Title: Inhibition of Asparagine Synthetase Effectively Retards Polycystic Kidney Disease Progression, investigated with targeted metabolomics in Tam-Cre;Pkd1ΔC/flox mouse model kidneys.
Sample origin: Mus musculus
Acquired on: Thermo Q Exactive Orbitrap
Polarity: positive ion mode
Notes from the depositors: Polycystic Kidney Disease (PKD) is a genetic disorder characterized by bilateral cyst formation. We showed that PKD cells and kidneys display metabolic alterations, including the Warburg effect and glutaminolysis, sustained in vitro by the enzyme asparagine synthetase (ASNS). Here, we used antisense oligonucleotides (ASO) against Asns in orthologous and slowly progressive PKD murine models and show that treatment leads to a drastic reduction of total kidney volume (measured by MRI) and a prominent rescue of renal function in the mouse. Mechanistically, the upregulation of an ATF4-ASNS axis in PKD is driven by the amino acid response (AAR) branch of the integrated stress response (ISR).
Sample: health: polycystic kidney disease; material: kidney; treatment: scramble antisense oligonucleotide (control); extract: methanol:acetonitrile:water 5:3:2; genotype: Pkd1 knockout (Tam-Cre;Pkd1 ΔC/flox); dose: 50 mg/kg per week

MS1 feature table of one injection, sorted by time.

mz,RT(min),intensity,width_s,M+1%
389.727,1.96,7.6e4,8,-
268.063,1.96,6.8e4,2,-
342.264,1.96,1.2e6,1,21
99.014,1.96,2.5e5,2,-
528.274,1.96,2.3e5,2,23
271.274,1.96,1.8e5,1,-
349.237,1.96,1.7e5,1,-
478.329,1.96,1.6e5,11,-
419.250,1.96,1.5e5,6,-
129.127,1.96,1.4e5,2,-
273.185,1.96,1.4e5,2,-
132.035,1.96,1.4e5,11,-
492.816,1.96,1.1e5,7,-
335.199,1.96,1.1e5,4,-
153.127,1.96,8.2e4,8,-
185.989,1.96,7.6e4,6,-
187.126,1.96,5.4e4,2,-
183.078,1.97,7.2e5,1,-
302.215,1.97,6.7e5,2,18
112.520,1.97,3.2e5,10,-
207.018,1.97,3.0e5,14,-
423.758,1.97,2.6e5,9,-
240.232,1.97,2.5e5,1,-
316.285,1.97,2.1e5,1,-
725.557,1.97,1.6e5,14,-
120.026,1.97,1.6e5,3,-
318.300,1.97,1.5e5,1,-
143.107,1.97,1.1e5,3,-
179.064,1.97,7.9e4,2,-
406.338,1.97,6.6e4,4,-
354.932,1.97,5.2e4,5,-
290.269,1.97,1.6e6,1,18
216.196,1.97,3.5e5,2,-
348.326,1.97,2.1e5,5,-
363.217,1.97,1.4e5,2,-
165.991,1.97,1.0e5,11,-
420.258,1.97,1.0e5,9,-
195.138,1.97,5.9e4,9,-
253.143,1.97,5.1e4,3,-
186.222,1.98,1.1e6,1,13
526.293,1.98,4.6e5,2,-
399.764,1.98,3.7e5,9,-
285.290,1.98,3.2e5,2,-
211.169,1.98,2.9e5,3,-
200.165,1.98,2.4e5,2,-
568.340,1.98,1.8e5,3,41
415.233,1.98,1.5e5,1,-
401.266,1.98,1.5e5,10,-
200.128,1.98,1.5e5,2,-
326.179,1.98,1.5e5,2,-
407.748,1.98,1.2e5,7,-
162.076,1.98,9.8e4,8,-
412.306,1.98,8.7e5,1,26
508.376,1.98,5.7e5,3,32
518.322,1.98,5.6e5,2,27
272.258,1.98,4.9e5,2,20
389.251,1.98,2.4e5,2,-
384.296,1.98,1.5e5,1,-
298.144,1.98,1.2e5,1,-
624.351,1.98,9.2e4,8,-
719.572,1.98,9.2e4,11,-
763.510,1.98,8.0e4,8,-
184.002,1.98,7.3e4,8,-
812.544,1.98,6.7e4,5,-
678.471,1.98,6.5e4,2,-
317.660,1.98,6.5e4,1,-
399.348,1.98,5.9e4,4,-
121.023,1.98,5.9e4,5,-
546.356,1.98,1.0e6,2,28
494.812,1.98,5.5e5,9,-
266.173,1.98,5.4e5,1,-
132.531,1.98,4.3e5,14,-
296.146,1.98,4.2e5,2,39
297.146,1.98,3.0e5,1,-
328.230,1.98,2.6e5,1,-
207.124,1.98,2.3e5,2,-
361.222,1.98,1.9e5,85,-
367.269,1.98,1.7e5,2,-
512.822,1.98,1.6e5,7,-
87.177,1.98,1.3e5,4,-
198.185,1.98,9.9e4,2,-
535.838,1.98,9.9e4,9,-
401.761,1.98,9.7e4,8,62
143.959,1.98,8.3e4,12,-
498.289,1.98,7.8e4,2,-
410.725,1.98,7.2e4,6,-
113.519,1.98,6.3e4,4,-
254.248,1.98,6.0e4,2,-
180.175,1.98,6.0e4,1,-
391.243,1.98,5.3e4,2,-
131.534,1.99,1.0e6,12,-
427.267,1.99,7.9e5,2,20
387.274,1.99,7.3e5,2,22
246.170,1.99,7.2e5,1,16
405.285,1.99,7.0e5,2,26
151.112,1.99,3.5e5,3,-
566.290,1.99,2.2e5,2,-
152.016,1.99,1.6e5,2,-
552.403,1.99,1.3e5,8,-
377.228,1.99,1.3e5,4,-
424.759,1.99,1.2e5,6,40
462.343,1.99,1.2e5,1,-
119.528,1.99,9.5e4,15,-
228.159,1.99,8.6e4,1,-
337.168,1.99,8.3e4,2,-
408.258,1.99,7.9e4,3,-
155.993,1.99,7.1e4,6,-
406.250,1.99,6.4e4,8,-
217.105,1.99,5.9e4,9,-
171.149,1.99,3.6e5,19,-
320.295,1.99,3.5e5,6,24
346.310,1.99,3.2e5,4,28
418.748,1.99,3.2e5,9,-
304.230,1.99,2.5e5,1,-
84.081,1.99,2.2e5,22,-
135.081,1.99,2.1e5,1,-
422.311,1.99,2.1e5,2,-
516.299,1.99,1.6e5,3,-
184.073,1.99,1.4e5,12,-
415.261,1.99,1.3e5,8,-
408.324,1.99,1.3e5,3,-
202.144,1.99,1.2e5,1,-
141.091,1.99,8.9e4,5,-
200.237,2.00,3.1e5,1,-
199.130,2.00,1.9e5,2,-
440.313,2.00,1.5e5,2,-
232.100,2.00,1.5e5,2,-
356.280,2.00,1.0e5,2,-
431.756,2.00,8.9e4,4,-
480.345,2.00,8.8e4,3,-
566.382,2.00,8.4e4,9,-
177.149,2.00,7.8e4,1,-
340.194,2.00,6.6e4,2,-
237.149,2.00,5.3e4,3,-
387.358,2.00,1.9e5,2,-
306.195,2.00,1.3e5,1,-
405.739,2.00,1.1e5,2,-
315.178,2.00,1.0e5,1,-
256.263,2.00,9.1e4,2,-
140.082,2.00,7.2e4,3,-
241.143,2.00,6.9e4,3,-
130.086,2.00,5.4e4,2,-
443.233,2.01,4.2e5,1,-
419.756,2.01,1.9e5,4,-
424.260,2.01,1.6e5,7,-
415.763,2.01,6.1e4,5,-
212.237,2.01,6.1e4,2,-
135.117,2.01,5.3e4,1,-
280.263,2.01,1.6e6,1,20
406.748,2.01,6.0e5,10,-
438.321,2.01,4.5e5,2,29
431.249,2.01,2.0e5,8,-
762.507,2.01,1.3e5,14,-
209.013,2.01,1.3e5,11,-
378.243,2.01,9.6e4,7,-
182.962,2.01,6.2e4,2,-
429.217,2.02,1.0e6,1,28
99.014,2.02,2.4e5,2,-
400.265,2.02,1.8e5,9,-
87.177,2.02,1.8e5,2,-
90.008,2.02,1.3e5,2,-
407.756,2.02,1.3e5,5,-
546.283,2.02,9.9e4,9,-
197.154,2.02,8.1e4,6,-
795.573,2.02,7.5e4,4,-
754.573,2.02,6.7e4,6,-
258.170,2.02,5.9e4,1,-
244.137,2.02,1.5e6,2,12
343.286,2.02,1.3e6,14,12
423.289,2.02,6.1e5,1,18
223.988,2.02,4.9e5,25,-
214.253,2.02,4.5e5,1,-
272.295,2.02,3.9e5,1,-
186.131,2.02,3.4e5,9,-
345.206,2.02,3.4e5,2,-
544.340,2.02,2.3e5,10,42
409.724,2.02,1.5e5,7,53
78.287,2.02,1.2e5,12,-
227.201,2.02,1.2e5,3,-
187.126,2.02,6.7e4,4,-
729.591,2.02,6.4e4,10,-
662.439,2.02,5.4e4,3,-
276.269,2.02,8.6e5,1,22
394.295,2.02,5.4e5,2,24
330.246,2.02,2.6e5,2,-
286.274,2.02,1.5e5,1,-
376.175,2.02,1.0e5,1,-
213.110,2.02,8.5e4,2,-
274.192,2.02,8.1e4,1,-
240.232,2.03,4.2e5,1,-
214.180,2.03,3.6e5,2,-
407.250,2.03,3.2e5,9,-
258.206,2.03,1.9e5,1,-
730.539,2.03,1.7e5,13,-
365.277,2.03,1.6e5,1,-
503.296,2.03,1.2e5,2,-
608.392,2.03,1.0e5,6,-
422.732,2.03,9.1e4,2,-
240.196,2.03,9.1e4,1,-
258.152,2.03,8.7e4,2,-
447.293,2.03,8.7e4,2,-
804.553,2.03,4.0e5,12,54
78.175,2.03,3.0e5,13,-
87.177,2.03,1.8e5,1,-
228.269,2.03,1.8e5,2,-
209.154,2.03,1.3e5,2,-
606.413,2.03,1.0e5,3,-
438.298,2.03,9.1e4,3,-
412.306,2.03,8.5e4,2,-
243.159,2.03,7.6e4,2,-
797.529,2.03,6.9e4,4,-
183.138,2.03,5.4e4,2,-
77.952,2.03,5.2e4,4,-
295.227,2.04,1.1e6,2,23
343.787,2.04,6.0e5,14,-
705.580,2.04,5.5e5,13,-
725.532,2.04,4.8e5,14,-
650.439,2.04,3.2e5,4,39
320.295,2.04,3.2e5,1,-
785.653,2.04,2.9e5,13,54
733.558,2.04,2.2e5,14,-
99.014,2.04,1.9e5,1,-
358.295,2.04,1.9e5,1,-
317.196,2.04,1.9e5,2,-
227.164,2.04,1.9e5,2,-
420.311,2.04,1.3e5,1,-
99.081,2.04,9.9e4,4,-
247.152,2.04,9.0e4,1,-
213.149,2.04,8.7e4,3,-
425.311,2.04,8.1e4,1,-
84.509,2.04,7.8e4,18,-
797.625,2.04,7.2e4,4,-
786.504,2.04,6.3e4,2,-
353.230,2.04,7.6e5,1,18
313.237,2.04,6.2e5,2,18
580.361,2.04,4.2e5,6,34
318.300,2.04,2.8e5,2,-
213.600,2.04,2.6e5,1,-
526.387,2.04,1.9e5,2,44
406.338,2.04,1.3e5,5,-
203.091,2.04,1.2e5,2,-
277.216,2.04,9.1e4,2,-
234.114,2.04,8.2e4,1,-
421.265,2.04,7.4e4,8,-
125.096,2.04,7.1e4,3,-
166.086,2.04,6.0e4,1,-
67.042,2.04,5.3e4,2,-
302.305,2.05,9.1e5,1,23
299.110,2.05,9.0e5,2,14
277.128,2.05,6.2e5,2,-
464.337,2.05,3.2e5,1,-
124.087,2.05,2.8e5,5,-
356.262,2.05,2.2e5,1,-
99.014,2.05,1.9e5,2,-
157.049,2.05,1.4e5,2,-
294.155,2.05,1.1e5,2,-
347.222,2.05,4.5e5,1,22
405.285,2.05,3.8e5,2,28
387.274,2.05,1.9e5,2,-
427.267,2.05,1.6e5,2,-
391.243,2.05,5.1e4,2,-
258.279,2.06,4.0e5,1,-
331.676,2.06,1.6e5,3,-
186.091,2.06,1.2e5,1,-
268.264,2.06,1.1e5,3,-
199.169,2.06,1.0e5,2,-
341.262,2.06,7.2e4,3,-
310.162,2.06,6.4e5,3,34
330.675,2.06,2.1e5,3,33
131.094,2.06,9.5e4,3,-
506.361,2.06,6.5e4,2,-
546.353,2.07,1.2e6,3,27
214.253,2.07,5.4e5,2,-
502.293,2.07,4.4e5,12,-
297.146,2.07,3.7e5,2,-
537.315,2.07,2.9e5,2,65
720.591,2.07,2.7e5,13,-
290.284,2.07,1.7e5,2,-
149.023,2.07,1.6e5,1,-
298.144,2.07,1.5e5,2,-
527.296,2.07,1.4e5,7,-
790.623,2.07,1.2e5,12,-
731.542,2.07,1.2e5,5,-
248.132,2.07,1.1e5,1,-
384.311,2.07,8.2e4,3,-
446.327,2.07,7.8e5,1,22
523.300,2.07,5.4e5,2,44
316.660,2.07,5.1e5,2,37
767.577,2.07,4.7e5,14,24
716.523,2.07,3.4e5,15,-
306.152,2.07,3.4e5,2,-
211.133,2.07,3.1e5,2,-
124.086,2.07,2.4e5,2,-
676.419,2.07,1.4e5,3,-
770.607,2.07,1.4e5,10,43
295.149,2.07,1.3e5,1,-
655.416,2.07,1.2e5,2,-
838.633,2.07,1.1e5,11,-
534.296,2.07,1.0e5,2,-
814.631,2.07,9.7e4,15,-
340.357,2.07,9.6e4,2,-
124.337,2.07,7.8e4,1,-
313.321,2.07,7.1e4,2,-
778.538,2.07,7.0e4,4,-
195.138,2.07,6.8e4,6,-
774.601,2.07,6.6e4,8,-
794.597,2.07,9.6e5,14,-
781.556,2.07,5.5e5,15,-
750.544,2.07,4.1e5,15,56
270.316,2.07,3.6e5,2,-
317.660,2.07,3.2e5,2,54
466.352,2.07,2.8e5,1,36
815.577,2.07,2.6e5,13,-
136.022,2.07,2.2e5,2,-
770.562,2.07,1.6e5,11,-
759.636,2.07,1.4e5,9,-
816.704,2.07,1.3e5,12,-
318.658,2.07,1.3e5,2,-
155.107,2.07,1.2e5,3,-
572.371,2.07,1.1e5,1,-
814.688,2.07,1.1e5,12,-
726.535,2.07,9.8e4,13,-
349.329,2.07,8.8e4,7,-
397.333,2.07,7.9e4,5,-
125.071,2.07,6.3e4,1,-
724.528,2.08,1.1e6,14,-
809.589,2.08,9.0e5,14,-
84.286,2.08,8.3e5,10,-
831.573,2.08,4.7e5,12,-
833.589,2.08,4.2e5,14,-
762.593,2.08,3.8e5,12,38
76.039,2.08,3.4e5,4,-
143.143,2.08,3.4e5,1,-
86.953,2.08,3.1e5,14,-
540.366,2.08,2.0e5,2,-
351.283,2.08,2.0e5,6,-
796.585,2.08,1.9e5,12,-
338.261,2.08,1.7e5,3,-
311.162,2.08,1.7e5,3,-
796.622,2.08,1.6e5,7,-
84.510,2.08,1.5e5,14,-
223.169,2.08,1.3e5,2,-
105.091,2.08,1.2e5,1,-
378.242,2.08,1.1e5,5,-
320.168,2.08,1.0e5,3,-
261.110,2.08,9.2e4,1,-
338.177,2.08,8.9e4,3,-
90.008,2.08,8.8e4,2,-
136.087,2.08,8.7e4,2,-
307.150,2.08,7.9e4,2,-
763.510,2.08,6.9e4,2,-
731.607,2.08,6.8e4,6,-
354.932,2.08,5.1e4,2,-
69.070,2.08,8.2e5,1,-
742.539,2.08,3.8e5,14,53
180.138,2.08,3.0e5,2,-
193.159,2.08,1.4e5,2,-
500.379,2.08,1.4e5,2,-
374.326,2.08,1.2e5,1,-
117.066,2.08,9.7e4,2,-
505.335,2.08,9.4e4,1,-
654.415,2.08,9.1e4,2,-
87.081,2.08,8.8e4,1,-
87.288,2.08,8.6e4,14,-
79.029,2.08,7.1e4,2,-
155.994,2.08,7.0e4,3,-
74.096,2.09,1.2e6,4,-
756.554,2.09,9.1e5,14,-
835.605,2.09,8.9e5,14,31
352.291,2.09,4.7e5,11,49
250.178,2.09,3.7e5,2,-
744.591,2.09,3.3e5,13,-
87.177,2.09,2.2e5,4,-
793.558,2.09,2.0e5,15,-
622.408,2.09,2.0e5,3,-
284.295,2.09,1.7e5,2,-
211.169,2.09,1.7e5,2,-
87.064,2.09,1.4e5,13,-
175.148,2.09,1.2e5,2,-
840.589,2.09,9.6e4,9,-
768.554,2.09,8.3e5,20,-
814.574,2.09,4.8e5,13,-
240.269,2.09,3.2e5,2,24
812.672,2.09,2.7e5,14,-
811.605,2.09,2.1e5,12,-
718.575,2.09,1.2e5,14,-
115.112,2.09,1.0e5,1,-
227.164,2.09,9.2e4,1,-
702.471,2.09,9.1e4,4,-
213.146,2.10,1.3e6,2,12
191.164,2.10,4.2e5,2,-
302.284,2.10,1.9e5,1,-
90.009,2.10,1.1e5,2,-
89.507,2.10,1.5e6,2,-
272.258,2.10,8.3e5,1,20
404.207,2.10,7.5e5,1,31
255.159,2.10,3.3e5,1,-
409.162,2.10,3.0e5,1,-
430.223,2.10,1.9e5,1,-
582.377,2.10,1.5e5,2,-
